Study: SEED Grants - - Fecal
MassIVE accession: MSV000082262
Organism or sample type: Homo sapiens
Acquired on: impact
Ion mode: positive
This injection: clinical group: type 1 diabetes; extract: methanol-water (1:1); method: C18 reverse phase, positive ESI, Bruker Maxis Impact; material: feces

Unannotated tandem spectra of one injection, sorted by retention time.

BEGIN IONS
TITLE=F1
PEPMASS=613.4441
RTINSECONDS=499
613.444 999
317.182 539
611.422 119
315.108 90
610.427 89
269.144 82
318.186 69
561.262 63
389.181 48
275.037 38
319.204 36
609.932 36
179.074 34
543.248 27
331.103 25
259.044 24
321.252 24
177.036 22
END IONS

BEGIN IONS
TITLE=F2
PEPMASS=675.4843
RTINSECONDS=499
675.485 999
673.502 363
673.469 265
365.148 236
337.117 107
672.482 106
672.957 42
673.355 34
314.281 33
349.191 27
672.385 23
673.966 23
366.151 19
211.100 18
321.173 17
659.462 16
173.127 15
307.198 15
END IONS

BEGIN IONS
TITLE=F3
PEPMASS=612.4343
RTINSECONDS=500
612.435 999
317.183 295
609.430 119
609.931 53
610.426 47
609.556 43
269.144 40
315.110 39
318.190 30
610.482 25
319.199 23
561.260 22
315.172 22
179.074 20
117.095 19
543.250 19
610.374 17
267.165 16
END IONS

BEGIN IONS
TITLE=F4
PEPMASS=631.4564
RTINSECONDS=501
631.456 999
629.474 303
629.426 228
628.460 97
333.179 67
335.229 56
321.249 22
589.363 20
388.302 19
317.182 18
319.236 18
305.170 16
337.248 15
331.167 14
353.245 14
513.370 13
END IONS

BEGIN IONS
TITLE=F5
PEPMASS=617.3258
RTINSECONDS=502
617.326 999
317.183 556
615.445 470
315.108 313
269.145 209
614.447 186
259.043 121
389.181 116
561.261 115
179.074 108
318.187 95
275.038 93
540.024 80
319.198 78
543.250 68
333.118 55
167.073 55
331.104 53
END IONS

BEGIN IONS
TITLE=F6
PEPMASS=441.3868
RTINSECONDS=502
439.332 999
405.361 146
135.121 127
121.105 98
109.104 78
159.123 77
95.088 75
423.374 73
133.105 69
123.119 62
175.155 62
147.122 60
149.137 58
137.136 58
319.235 52
187.156 51
173.139 50
107.087 49
END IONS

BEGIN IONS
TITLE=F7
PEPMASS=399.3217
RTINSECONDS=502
399.321 999
137.064 667
397.307 465
177.098 167
380.328 118
163.082 69
381.336 63
138.067 56
331.228 54
191.111 45
95.090 40
105.035 39
135.083 36
149.137 35
125.097 34
379.334 34
105.075 32
151.081 31
END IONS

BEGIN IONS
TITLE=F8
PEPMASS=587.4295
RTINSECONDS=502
587.429 999
585.449 249
317.185 68
261.153 51
584.441 50
315.167 25
309.179 24
431.328 21
251.063 21
291.164 18
379.224 16
319.237 16
535.313 15
289.145 14
349.282 14
533.270 12
189.118 12
289.187 12
END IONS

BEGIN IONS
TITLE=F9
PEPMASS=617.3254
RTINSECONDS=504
617.326 999
615.445 730
317.183 687
614.448 353
315.108 265
269.144 220
540.022 202
389.181 199
259.044 166
179.075 144
319.198 127
318.185 122
561.260 103
478.002 91
333.119 80
275.040 79
613.937 75
331.104 66
END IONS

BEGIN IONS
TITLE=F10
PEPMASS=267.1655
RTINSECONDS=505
267.166 999
249.154 277
265.151 93
81.073 51
END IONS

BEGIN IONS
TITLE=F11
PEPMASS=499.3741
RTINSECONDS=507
499.375 999
497.423 214
497.307 23
496.384 16
END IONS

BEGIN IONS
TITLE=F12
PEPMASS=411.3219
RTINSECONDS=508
411.321 999
409.336 25
409.298 22
133.105 20
253.201 19
161.141 19
394.361 18
159.121 18
393.345 18
119.090 17
END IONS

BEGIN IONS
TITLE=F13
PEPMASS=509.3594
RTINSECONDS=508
509.360 999
507.376 454
506.368 201
319.238 102
465.346 76
365.244 56
466.348 42
449.355 42
483.356 38
201.168 38
477.350 34
207.142 33
197.082 32
127.115 30
343.262 29
340.186 28
467.363 26
344.263 25
END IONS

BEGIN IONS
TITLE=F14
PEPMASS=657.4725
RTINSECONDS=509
657.473 999
655.465 71
654.455 34
333.182 15
261.121 13
309.287 11
227.135 11
654.398 10
317.182 10
319.144 8
311.292 8
361.250 8
107.089 8
637.459 7
589.364 7
310.291 7
331.172 7
161.138 7
END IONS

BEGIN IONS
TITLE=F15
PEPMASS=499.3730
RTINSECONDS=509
499.373 999
497.419 706
496.377 165
497.294 140
321.254 58
457.348 40
478.351 35
201.098 29
END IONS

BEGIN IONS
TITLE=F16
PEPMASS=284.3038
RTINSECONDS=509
284.304 999
102.094 109
88.078 56
135.123 36
121.105 32
149.141 29
END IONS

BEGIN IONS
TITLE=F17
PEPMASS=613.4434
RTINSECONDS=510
613.446 999
317.182 360
611.425 126
318.185 52
611.925 44
599.535 27
319.194 26
319.233 24
610.430 24
315.165 18
611.520 15
END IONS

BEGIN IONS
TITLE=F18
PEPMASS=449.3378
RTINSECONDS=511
449.338 999
447.319 132
446.320 80
428.367 27
411.380 24
165.096 23
446.241 22
447.401 20
219.109 19
410.363 18
END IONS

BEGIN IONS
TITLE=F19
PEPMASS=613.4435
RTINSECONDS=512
613.444 999
317.182 335
611.422 99
318.186 41
610.427 26
319.199 21
611.925 21
315.168 20
319.237 20
545.354 14
610.517 14
END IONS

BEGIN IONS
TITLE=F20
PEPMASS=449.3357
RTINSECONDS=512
449.336 999
447.320 113
446.323 81
447.395 45
446.252 18
201.167 16
428.373 15
167.075 15
446.415 14
107.088 14
121.105 14
187.153 13
429.344 13
109.106 12
193.092 12
175.117 12
END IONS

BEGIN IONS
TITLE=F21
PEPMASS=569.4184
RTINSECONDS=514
569.418 999
567.468 667
170.159 201
549.459 60
566.400 29
END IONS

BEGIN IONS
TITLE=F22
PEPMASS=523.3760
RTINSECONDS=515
523.376 999
521.362 435
211.100 44
520.382 35
209.087 35
313.283 29
309.288 25
267.130 19
520.510 18
265.114 18
END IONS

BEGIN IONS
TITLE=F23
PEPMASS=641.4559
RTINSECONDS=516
641.455 999
639.464 63
305.167 37
638.486 21
638.449 21
337.116 16
325.208 16
447.307 15
345.214 12
639.370 12
389.261 11
303.150 11
638.942 10
571.417 9
529.374 9
313.207 9
297.292 8
317.179 8
END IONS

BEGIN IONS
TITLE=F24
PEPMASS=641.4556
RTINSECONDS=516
641.455 999
639.459 67
305.168 55
638.454 32
325.209 23
571.412 20
337.114 16
117.094 16
505.346 15
447.311 14
638.528 14
621.433 12
175.132 12
317.178 10
303.154 10
638.934 9
389.263 9
345.211 9
END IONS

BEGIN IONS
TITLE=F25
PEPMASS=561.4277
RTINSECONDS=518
233.122 999
561.425 897
559.406 768
227.134 610
235.138 389
483.381 339
313.284 334
245.147 317
351.298 285
558.401 267
234.123 262
349.284 180
495.379 180
189.118 175
125.100 174
484.386 163
558.890 144
261.157 115
END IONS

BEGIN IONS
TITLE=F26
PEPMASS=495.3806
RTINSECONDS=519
495.377 999
493.360 476
492.356 163
477.349 99
95.089 64
249.226 62
123.122 57
158.969 56
109.104 54
121.106 54
493.465 54
457.333 51
319.235 45
381.290 43
END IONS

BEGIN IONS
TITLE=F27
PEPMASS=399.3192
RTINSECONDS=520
399.320 999
397.334 121
109.105 38
END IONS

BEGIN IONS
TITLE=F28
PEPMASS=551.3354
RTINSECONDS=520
551.335 999
549.393 956
548.379 202
495.269 106
477.259 88
376.406 83
449.260 77
217.111 76
451.278 57
421.193 45
267.129 43
END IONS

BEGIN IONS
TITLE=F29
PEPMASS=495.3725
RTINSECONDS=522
493.361 999
477.348 387
492.354 297
147.122 142
492.481 142
459.340 134
109.104 131
478.359 120
319.230 118
163.086 117
353.280 112
492.313 108
476.342 104
493.263 103
283.155 102
161.136 100
439.334 100
195.148 99
END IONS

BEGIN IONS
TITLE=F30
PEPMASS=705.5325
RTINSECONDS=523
705.530 999
703.502 145
702.537 110
184.079 104
365.144 104
542.458 62
540.477 45
543.468 27
337.119 27
541.483 21
349.197 18
140.076 17
366.154 15
701.539 14
649.334 14
670.484 14
522.461 13
149.063 13
END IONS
